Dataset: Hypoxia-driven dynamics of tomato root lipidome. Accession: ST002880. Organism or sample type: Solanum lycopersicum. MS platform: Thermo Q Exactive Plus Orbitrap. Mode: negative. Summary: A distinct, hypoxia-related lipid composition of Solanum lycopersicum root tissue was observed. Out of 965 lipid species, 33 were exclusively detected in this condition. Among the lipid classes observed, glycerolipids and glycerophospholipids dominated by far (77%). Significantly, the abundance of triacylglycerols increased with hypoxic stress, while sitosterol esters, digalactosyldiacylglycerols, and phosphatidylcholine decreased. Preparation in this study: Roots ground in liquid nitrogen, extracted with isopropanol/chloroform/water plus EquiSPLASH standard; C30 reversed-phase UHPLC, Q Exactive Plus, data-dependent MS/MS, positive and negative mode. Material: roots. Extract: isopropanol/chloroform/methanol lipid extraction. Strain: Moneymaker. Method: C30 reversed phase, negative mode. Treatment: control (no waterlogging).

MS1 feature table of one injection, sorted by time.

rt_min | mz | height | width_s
32.59 | 313.239 | 8.7e4 | 483
32.70 | 509.494 | 9.3e4 | 151
32.73 | 359.190 | 2.7e5 | 440
32.78 | 100.932 | 4.2e5 | 45
32.78 | 113.024 | 2.0e5 | 21
32.78 | 112.946 | 1.9e5 | 18
32.81 | 132.922 | 5.2e5 | 45
32.92 | 384.263 | 3.7e5 | 448
32.94 | 112.980 | 2.5e5 | 37
32.94 | 163.112 | 8.3e4 | 221
32.97 | 239.067 | 1.2e5 | 595
33.00 | 158.892 | 1.0e5 | 19
33.03 | 100.932 | 4.0e5 | 18
33.08 | 176.912 | 1.1e5 | 10
33.11 | 425.400 | 9.0e4 | 195
33.19 | 112.945 | 2.3e5 | 24
33.24 | 113.024 | 1.9e5 | 6
33.24 | 341.240 | 1.9e5 | 444
33.27 | 215.009 | 9.9e4 | 569
33.35 | 112.946 | 2.0e5 | 24
33.38 | 112.980 | 2.8e5 | 29
33.48 | 372.227 | 8.1e4 | 209
33.59 | 158.892 | 9.5e4 | 28
33.65 | 112.981 | 2.6e5 | 47
33.70 | 158.892 | 9.1e4 | 8
33.73 | 205.839 | 1.7e5 | 347
33.78 | 112.945 | 2.4e5 | 29
33.81 | 112.980 | 2.9e5 | 42
33.86 | 113.024 | 2.1e5 | 19
33.86 | 368.962 | 9.6e4 | 133
33.89 | 239.129 | 9.4e4 | 419
33.92 | 112.945 | 2.4e5 | 41
33.97 | 100.932 | 4.0e5 | 154
34.05 | 132.922 | 4.8e5 | 18
34.11 | 112.981 | 2.6e5 | 31
34.13 | 132.922 | 4.7e5 | 10
34.19 | 227.982 | 1.4e5 | 446
34.19 | 242.082 | 9.8e4 | 446
34.22 | 112.998 | 7.9e4 | 50
34.32 | 132.922 | 4.6e5 | 8
